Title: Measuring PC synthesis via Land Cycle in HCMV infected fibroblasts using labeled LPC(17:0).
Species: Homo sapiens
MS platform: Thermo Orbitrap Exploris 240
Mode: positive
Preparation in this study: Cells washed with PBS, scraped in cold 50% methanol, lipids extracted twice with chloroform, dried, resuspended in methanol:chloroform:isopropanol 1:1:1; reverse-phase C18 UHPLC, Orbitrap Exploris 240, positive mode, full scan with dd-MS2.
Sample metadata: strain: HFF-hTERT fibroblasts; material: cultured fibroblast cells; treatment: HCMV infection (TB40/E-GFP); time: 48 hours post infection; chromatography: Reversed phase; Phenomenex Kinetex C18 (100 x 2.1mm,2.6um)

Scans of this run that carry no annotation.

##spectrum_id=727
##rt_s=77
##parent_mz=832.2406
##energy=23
m/z	intensité [%]
123.923	8
169.114	8
221.085	23
281.052	12
286.312	7
299.061	36
355.070	100
359.029	11
361.270	7
415.035	13
429.088	24
503.107	13

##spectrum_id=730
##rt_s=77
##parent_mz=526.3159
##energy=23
m/z	intensité [%]
61.001	70
61.989	70
78.945	65
80.006	77
81.973	72
219.128	91
325.827	85
464.116	72
499.422	100

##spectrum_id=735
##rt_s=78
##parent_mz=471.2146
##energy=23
m/z	intensité [%]
55.041	27
75.881	26
221.134	26
311.224	26
471.215	100

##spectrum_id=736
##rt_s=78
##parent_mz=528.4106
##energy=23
m/z	intensité [%]
105.059	100
150.818	96
153.984	92
174.875	96
288.719	94
289.697	90
466.793	92

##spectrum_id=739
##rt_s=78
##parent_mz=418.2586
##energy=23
m/z	intensité [%]
50.931	70
90.977	90
92.067	89
242.766	80
259.756	78
304.991	71
389.419	88
401.866	100

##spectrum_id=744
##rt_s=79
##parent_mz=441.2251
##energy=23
m/z	intensité [%]
68.021	4
188.802	3
322.195	4
347.964	4
376.001	4
441.224	100

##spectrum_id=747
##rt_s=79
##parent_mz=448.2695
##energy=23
m/z	intensité [%]
61.896	83
64.000	82
79.036	80
118.026	91
436.432	100
437.806	99

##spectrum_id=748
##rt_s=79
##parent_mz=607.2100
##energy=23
m/z	intensité [%]
177.464	91
200.062	88
323.000	87
416.385	100

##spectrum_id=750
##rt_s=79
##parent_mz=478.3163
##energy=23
m/z	intensité [%]
86.059	84
105.873	77
114.966	85
141.838	82
205.013	81
289.264	100
293.269	87
372.047	84

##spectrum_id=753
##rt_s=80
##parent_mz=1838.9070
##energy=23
m/z	intensité [%]
160.989	83
274.550	81
520.135	100
639.031	88
652.803	85
752.393	81
1211.410	90
1508.374	91

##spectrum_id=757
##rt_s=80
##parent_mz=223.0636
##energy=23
m/z	intensité [%]
90.890	15
123.905	15
174.199	16
202.089	27
223.064	100

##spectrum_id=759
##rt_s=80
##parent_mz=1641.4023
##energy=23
m/z	intensité [%]
159.102	100
204.012	74
237.614	86
239.019	79
301.575	91
310.405	80
756.820	97
827.696	92
1326.672	98

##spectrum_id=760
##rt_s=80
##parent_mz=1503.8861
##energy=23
m/z	intensité [%]
154.121	77
163.857	77
182.212	82
187.167	74
188.278	87
197.922	85
298.813	100
484.705	85
688.744	84
711.956	87

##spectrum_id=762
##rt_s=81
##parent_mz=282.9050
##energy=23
m/z	intensité [%]
69.988	100
78.093	85
163.041	88

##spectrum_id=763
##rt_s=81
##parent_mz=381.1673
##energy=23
m/z	intensité [%]
60.911	7
88.978	10
99.095	7
197.787	7
202.089	13
203.069	6
246.223	7
297.096	6
381.167	100

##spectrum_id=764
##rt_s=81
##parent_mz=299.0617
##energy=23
m/z	intensité [%]
56.043	86
110.852	80
187.079	77
223.167	82
223.785	78
281.052	87
299.062	100

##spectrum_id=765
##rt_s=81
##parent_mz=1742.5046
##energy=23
m/z	intensité [%]
153.484	76
156.045	84
159.361	77
233.380	86
234.210	83
240.212	85
316.691	83
412.464	81
836.022	86
1118.819	100
1144.680	95

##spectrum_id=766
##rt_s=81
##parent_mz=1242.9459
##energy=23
m/z	intensité [%]
131.026	54
202.066	100
208.035	53
235.108	55
360.857	55
499.962	62
604.891	49
707.708	53
906.717	54
1181.536	68

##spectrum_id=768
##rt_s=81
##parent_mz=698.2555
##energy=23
m/z	intensité [%]
85.114	48
110.898	49
221.084	100
239.096	84
369.122	93
382.768	48
591.778	53

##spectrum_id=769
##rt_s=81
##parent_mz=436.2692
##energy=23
m/z	intensité [%]
63.823	82
178.507	81
192.901	88
200.385	98
206.475	86
232.218	100
244.901	88
254.623	88

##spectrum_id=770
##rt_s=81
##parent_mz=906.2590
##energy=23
m/z	intensité [%]
245.076	55
299.063	54
304.911	48
333.090	50
355.070	100
375.225	45
429.089	78

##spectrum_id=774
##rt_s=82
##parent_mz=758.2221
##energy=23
m/z	intensité [%]
149.045	8
167.055	9
221.084	13
225.043	8
239.095	26
281.051	35
288.015	5
295.103	8
298.902	4
299.061	100
341.020	5
355.070	43
359.028	35
367.353	4
415.037	44
429.089	73
503.107	53

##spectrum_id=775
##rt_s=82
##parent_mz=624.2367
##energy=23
m/z	intensité [%]
95.088	82
133.093	75
175.846	66
199.093	98
236.161	75
239.095	83
338.980	82
622.638	100

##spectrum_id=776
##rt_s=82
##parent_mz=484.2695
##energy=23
m/z	intensité [%]
77.894	45
127.053	45
349.765	49
409.393	41
484.274	100

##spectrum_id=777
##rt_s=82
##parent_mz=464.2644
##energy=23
m/z	intensité [%]
87.008	100
136.904	95
158.963	90
220.279	77
255.845	86
385.853	85
386.853	96

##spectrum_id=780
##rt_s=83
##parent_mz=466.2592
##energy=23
m/z	intensité [%]
55.413	81
55.947	70
74.638	81
83.585	100
108.082	83
121.612	89
137.337	89
138.531	76
347.547	76

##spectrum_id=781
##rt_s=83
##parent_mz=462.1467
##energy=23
m/z	intensité [%]
70.051	54
95.980	52
102.068	53
202.065	100
325.030	51
349.854	57
420.780	61
456.901	57

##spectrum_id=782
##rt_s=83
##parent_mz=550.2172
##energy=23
m/z	intensité [%]
81.089	85
98.081	100
145.046	100
175.796	85
388.459	87
462.889	78
493.223	79

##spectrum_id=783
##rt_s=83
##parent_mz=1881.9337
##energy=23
m/z	intensité [%]
335.079	84
339.638	90
340.075	83
355.760	73
706.320	91
741.152	90
1138.590	100
1144.661	88
1756.866	99
1839.558	90

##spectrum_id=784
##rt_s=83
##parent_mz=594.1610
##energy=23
m/z	intensité [%]
72.982	78
154.932	100
270.238	75
312.385	84
329.954	93
358.414	90

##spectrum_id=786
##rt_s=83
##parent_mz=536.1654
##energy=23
m/z	intensité [%]
82.948	26
95.876	26
95.979	23
136.126	24
184.901	27
214.274	26
281.052	32
290.734	24
299.061	100
415.037	45
503.106	46

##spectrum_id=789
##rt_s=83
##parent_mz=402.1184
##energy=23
m/z	intensité [%]
54.411	87
56.314	79
58.999	78
63.739	78
71.321	90
93.793	77
100.191	86
183.837	76
391.047	100

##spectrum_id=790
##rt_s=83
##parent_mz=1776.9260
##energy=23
m/z	intensité [%]
153.844	64
241.803	66
255.079	69
288.586	70
405.767	78
464.603	70
602.840	73
610.476	70
1074.715	73
1125.108	100
1273.320	81
1323.215	73

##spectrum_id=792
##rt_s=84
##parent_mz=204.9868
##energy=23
m/z	intensité [%]
88.978	16
204.987	100

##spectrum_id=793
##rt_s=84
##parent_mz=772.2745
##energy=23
m/z	intensité [%]
80.948	100
85.884	28
111.151	26
148.083	27
205.134	25
410.371	28

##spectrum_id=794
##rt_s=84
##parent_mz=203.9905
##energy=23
m/z	intensité [%]
48.024	27
48.663	28
61.266	31
74.137	30
74.762	30
139.572	27
195.611	28
202.374	26
203.991	100

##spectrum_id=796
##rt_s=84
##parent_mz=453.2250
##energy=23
m/z	intensité [%]
73.880	37
105.144	30
234.035	32
361.679	30
453.225	100

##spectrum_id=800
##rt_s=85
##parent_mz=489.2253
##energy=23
m/z	intensité [%]
80.948	7
233.191	6
254.824	6
346.837	7
376.848	7
378.741	6
387.127	6
418.995	9
489.225	100

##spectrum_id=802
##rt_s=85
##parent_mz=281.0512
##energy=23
m/z	intensité [%]
157.912	58
182.037	59
183.801	53
261.112	60
281.051	100

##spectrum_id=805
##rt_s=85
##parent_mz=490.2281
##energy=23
m/z	intensité [%]
53.034	18
80.948	30
196.865	26
198.862	22
254.824	40
256.820	100
258.819	30
349.807	18
490.228	56

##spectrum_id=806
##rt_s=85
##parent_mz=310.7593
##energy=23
m/z	intensité [%]
52.227	26
53.209	26
66.791	28
69.224	29
78.332	29
80.948	100
102.254	28
118.831	25
133.342	26
187.085	26
236.356	26
277.696	26

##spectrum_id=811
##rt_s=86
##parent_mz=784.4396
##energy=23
m/z	intensité [%]
82.945	7
171.220	4
196.865	8
198.863	9
200.859	4
254.825	10
256.820	22
258.818	17
314.779	12
316.776	16
372.737	21
374.735	26
376.733	12
430.696	48
432.693	100
434.690	64
436.688	5
488.656	16
490.652	60
546.613	6
548.611	42
550.608	64
552.604	23
606.568	12
608.565	32
610.563	16
666.525	10
668.523	4

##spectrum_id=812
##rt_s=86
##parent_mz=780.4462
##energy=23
m/z	intensité [%]
82.945	4
196.865	13
198.862	8
254.824	20
256.821	18
258.819	5
312.783	13
314.780	16
370.743	12
372.738	33
374.735	15
426.679	5
428.669	5
428.701	43
430.697	100
432.693	51
486.659	14
488.655	67
490.652	43
544.618	9
546.614	63
548.611	61
603.559	4
604.573	20
606.571	33
662.534	3
664.533	14
780.448	4

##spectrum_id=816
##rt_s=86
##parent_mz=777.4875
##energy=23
m/z	intensité [%]
134.842	35
136.080	34
196.866	39
254.823	41
300.022	32
300.960	36
315.910	35
348.944	30
366.694	39
428.699	80
430.697	94
488.654	72
528.044	39
546.613	100
604.575	41
617.604	37
628.141	36

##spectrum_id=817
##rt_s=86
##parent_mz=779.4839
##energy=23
m/z	intensité [%]
82.945	24
96.955	19
105.047	21
196.865	25
254.824	31
256.821	27
312.783	25
314.778	22
334.917	22
370.741	23
372.739	47
374.736	31
428.700	88
430.695	100
432.693	42
477.496	23
486.658	28
488.658	81
490.652	59
546.615	73
548.611	74
550.174	20
558.846	22
606.570	37
618.595	25
668.705	22
722.408	25

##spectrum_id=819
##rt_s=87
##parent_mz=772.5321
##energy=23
m/z	intensité [%]
88.866	88
138.074	80
163.931	85
212.041	91
254.027	89
424.679	100

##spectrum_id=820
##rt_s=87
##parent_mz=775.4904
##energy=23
m/z	intensité [%]
94.871	56
144.104	49
185.086	48
261.277	45
266.994	53
428.700	100
486.657	86
601.149	50
703.075	53
728.570	46

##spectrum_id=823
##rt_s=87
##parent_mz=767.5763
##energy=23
m/z	intensité [%]
98.105	97
127.840	98
145.872	100
632.232	94

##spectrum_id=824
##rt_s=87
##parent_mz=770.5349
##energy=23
m/z	intensité [%]
88.886	59
102.034	59
111.866	70
152.108	86
321.105	60
328.673	61
366.280	68
422.682	100
451.033	66

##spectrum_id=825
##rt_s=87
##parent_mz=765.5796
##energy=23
m/z	intensité [%]
112.024	75
323.813	97
332.762	87
499.577	77
550.850	100
680.015	89

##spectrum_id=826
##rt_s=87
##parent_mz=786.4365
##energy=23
m/z	intensité [%]
82.945	10
198.863	8
200.860	7
254.825	6
256.821	24
258.818	26
260.816	6
295.052	5
314.780	9
316.776	10
318.774	9
372.740	12
374.735	30
376.732	30
430.697	17
432.693	73
434.690	100
436.687	40
490.653	28
548.612	18
550.607	54
552.604	67
554.603	13
608.567	19
610.564	30
612.560	9
668.522	12
776.049	5
